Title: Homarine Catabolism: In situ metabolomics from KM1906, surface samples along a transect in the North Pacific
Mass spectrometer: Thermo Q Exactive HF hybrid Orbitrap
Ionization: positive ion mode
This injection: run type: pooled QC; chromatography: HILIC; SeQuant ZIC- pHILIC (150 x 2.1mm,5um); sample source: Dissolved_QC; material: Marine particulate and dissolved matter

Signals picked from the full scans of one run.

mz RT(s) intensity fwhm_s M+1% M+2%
165.068 1137 1.6e4 22 - -
392.961 1140 1.9e4 65 - -
100.025 1140 1.7e4 56 - -
312.041 1140 1.6e4 22 - -
101.080 1141 2.0e4 84 - -
382.877 1142 4.9e4 171 - -
151.097 1142 1.7e4 34 - -
195.122 1142 1.7e4 42 - -
111.117 1142 1.5e4 14 - -
440.906 1143 1.7e4 114 - -
128.093 1143 1.7e4 29 - -
123.081 1143 1.6e4 9 - -
77.039 1144 3.8e4 36 - -
261.121 1145 1.7e4 96 - -
276.921 1146 2.1e4 134 - -
340.268 1146 1.9e4 94 - -
228.105 1146 1.6e4 44 - -
186.953 1147 4.1e4 75 - -
309.041 1147 1.8e4 41 - -
136.076 1147 1.5e4 14 - -
163.033 1148 1.5e4 19 - -
552.872 1148 2.0e4 91 - -
353.906 1148 1.6e4 32 - -
218.937 1149 7.4e4 220 - -
207.018 1149 2.0e4 95 - -
358.878 1149 1.5e4 7 - -
266.915 1149 1.5e4 26 - -
236.898 1149 1.5e4 21 - -
214.984 1150 2.0e4 122 - -
289.249 1150 1.5e4 21 - -
380.859 1150 1.5e4 15 - -
479.863 1151 2.8e4 67 - -
279.903 1152 2.0e4 199 - -
195.088 1152 1.6e4 45 - -
210.930 1153 1.9e4 162 - -
105.034 1154 1.7e4 65 - -
139.050 1154 1.5e4 17 - -
420.332 1156 1.7e4 98 - -
423.869 1156 1.7e4 33 - -
333.056 1156 1.5e4 72 - -
318.900 1158 2.3e4 19 - -
198.944 1158 2.0e4 65 - -
320.885 1159 1.6e4 6 - -
195.122 1159 1.6e4 10 - -
456.883 1160 2.1e4 47 - -
198.185 1161 1.9e4 280 - -
198.950 1161 1.5e4 39 - -
216.160 1164 1.5e4 38 - -
379.901 1164 1.5e4 9 - -
71.050 1164 1.5e4 26 - -
111.040 1164 1.5e4 9 - -
93.045 1165 1.5e4 24 - -
159.149 1166 1.9e4 67 - -
73.077 1166 1.5e4 31 - -
230.175 1167 1.7e4 69 - -
242.914 1167 1.6e4 62 - -
183.102 1168 1.7e4 115 - -
211.097 1168 1.6e4 51 - -
421.873 1168 1.6e4 89 - -
202.144 1168 1.5e4 20 - -
166.065 1169 2.1e4 15 - -
373.947 1169 1.8e4 61 - -
323.910 1169 1.5e4 32 - -
61.049 1170 1.9e4 151 - -
183.975 1170 1.7e4 64 - -
316.955 1170 1.6e4 18 - -
82.014 1171 1.5e4 16 - -
165.068 1172 1.7e4 12 - -
138.091 1172 1.5e4 5 - -
304.900 1174 2.9e4 169 - -
193.002 1174 2.1e4 84 - -
299.943 1174 1.5e4 49 - -
124.041 1175 2.7e4 8 - -
304.937 1175 2.4e4 110 - -
188.948 1175 1.9e4 91 - -
424.264 1175 1.6e4 21 - -
227.545 1175 1.5e4 36 - -
77.039 1177 3.4e4 13 - -
294.952 1178 4.6e4 216 - -
195.088 1178 1.5e4 43 - -
356.881 1179 4.0e4 176 - -
275.928 1179 2.9e4 183 - -
261.144 1179 1.6e4 46 - -
374.856 1179 1.6e4 15 - -
213.160 1179 1.5e4 21 - -
151.097 1180 1.6e4 20 - -
109.076 1182 1.6e4 51 - -
101.080 1183 1.6e4 164 - -
209.154 1183 1.5e4 65 - -
71.050 1184 1.5e4 21 - -
116.002 1185 4.3e4 240 - -
182.165 1186 1.9e4 72 - -
552.871 1186 1.7e4 8 - -
165.068 1186 1.7e4 11 - -
183.975 1186 1.7e4 18 - -
136.076 1189 1.7e4 28 - -
120.024 1189 1.5e4 18 - -
166.144 1189 1.5e4 9 - -
77.039 1192 3.7e4 15 - -
124.041 1194 3.0e4 16 - -
164.971 1194 2.1e4 101 - -
480.858 1194 1.6e4 41 - -
128.093 1194 1.5e4 21 - -
244.933 1196 2.9e4 46 - -
195.122 1197 1.5e4 40 - -
351.938 1200 3.5e4 161 - -
502.881 1200 2.2e4 40 - -
124.097 1200 1.9e4 70 - -
412.889 1200 1.5e4 11 - -
217.950 1201 3.1e4 87 - -
102.034 1201 1.6e4 12 - -
129.091 1202 1.5e4 27 - -
94.046 1202 1.5e4 13 - -
496.872 1204 1.5e4 23 - -
370.982 1205 2.2e4 111 - -
70.041 1205 1.7e4 26 - -
255.116 1205 1.5e4 20 - -
122.007 1207 5.6e4 221 - -
218.984 1207 2.8e4 155 - -
86.097 1207 1.5e4 16 - -
206.140 1207 1.5e4 11 - -
200.968 1208 2.3e4 68 - -
266.915 1208 1.7e4 35 - -
213.078 1208 1.5e4 16 - -
183.975 1208 1.5e4 22 - -
482.837 1209 2.1e4 210 - -
97.051 1209 1.8e4 22 - -
221.017 1209 1.6e4 35 - -
392.961 1209 1.6e4 24 - -
256.984 1209 1.6e4 79 - -
227.546 1210 1.6e4 40 - -
77.039 1211 3.8e4 14 - -
209.154 1211 1.8e4 33 - -
318.939 1212 4.0e4 39 - -
124.042 1212 2.2e4 28 - -
105.070 1212 1.5e4 59 - -
178.903 1213 1.5e4 126 - -
122.060 1214 1.6e4 11 - -
412.889 1214 1.5e4 50 - -
227.201 1214 1.4e4 10 - -
274.894 1215 3.7e4 81 - -
496.872 1215 1.5e4 10 - -
171.960 1216 2.3e4 88 - -
185.117 1216 1.8e4 159 - -
453.881 1216 1.5e4 8 - -
230.175 1216 1.5e4 23 - -
176.962 1217 2.1e4 191 - -
375.938 1218 4.4e4 176 - -
129.091 1218 1.5e4 37 - -
240.142 1218 1.5e4 65 - -
208.935 1219 4.0e4 149 - -
280.900 1219 2.7e4 139 - -
311.945 1219 2.1e4 110 - -
362.929 1219 1.9e4 62 - -
303.903 1219 1.5e4 36 - -
462.147 1220 1.8e4 95 - -
261.144 1220 1.5e4 11 - -
178.123 1220 1.5e4 23 - -
334.090 1221 1.5e4 34 - -
249.185 1221 1.5e4 94 - -
452.881 1222 5.8e4 176 - -
375.888 1222 1.5e4 8 - -
480.858 1223 1.5e4 18 - -
273.960 1224 1.8e4 89 - -
159.149 1224 1.6e4 21 - -
139.988 1225 3.4e4 113 - -
103.087 1225 2.1e4 33 - -
325.897 1225 1.8e4 35 - -
124.041 1226 2.3e4 24 - -
379.902 1227 1.5e4 5 - -
198.950 1229 1.8e4 32 - -
171.102 1230 1.9e4 15 - -
378.863 1230 2.7e4 140 - -
390.965 1230 2.2e4 24 - -
264.890 1230 1.7e4 40 - -
475.894 1230 1.5e4 24 - -
492.324 1232 1.9e4 84 - -
102.034 1232 1.5e4 12 - -
420.332 1233 1.8e4 84 - -
464.883 1234 1.5e4 10 - -
220.932 1234 1.5e4 58 - -
378.902 1235 3.1e4 77 - -
227.547 1236 1.6e4 31 - -
135.067 1237 2.1e4 124 - -
496.872 1237 1.9e4 30 - -
213.078 1237 1.9e4 18 - -
96.056 1238 5.3e4 16 - -
120.056 1238 4.5e4 13 - -
297.960 1238 2.7e4 170 - -
70.041 1238 2.1e4 16 - -
97.051 1238 2.0e4 19 - -
373.946 1238 1.6e4 22 - -
228.105 1238 1.5e4 58 - -
159.022 1239 2.0e4 18 - -
107.061 1240 1.9e4 7 - -
144.081 1240 1.7e4 41 - -
334.090 1241 1.9e4 7 - -
148.112 1241 1.7e4 84 - -
93.070 1244 1.9e4 42 - -
108.045 1244 1.7e4 17 - -
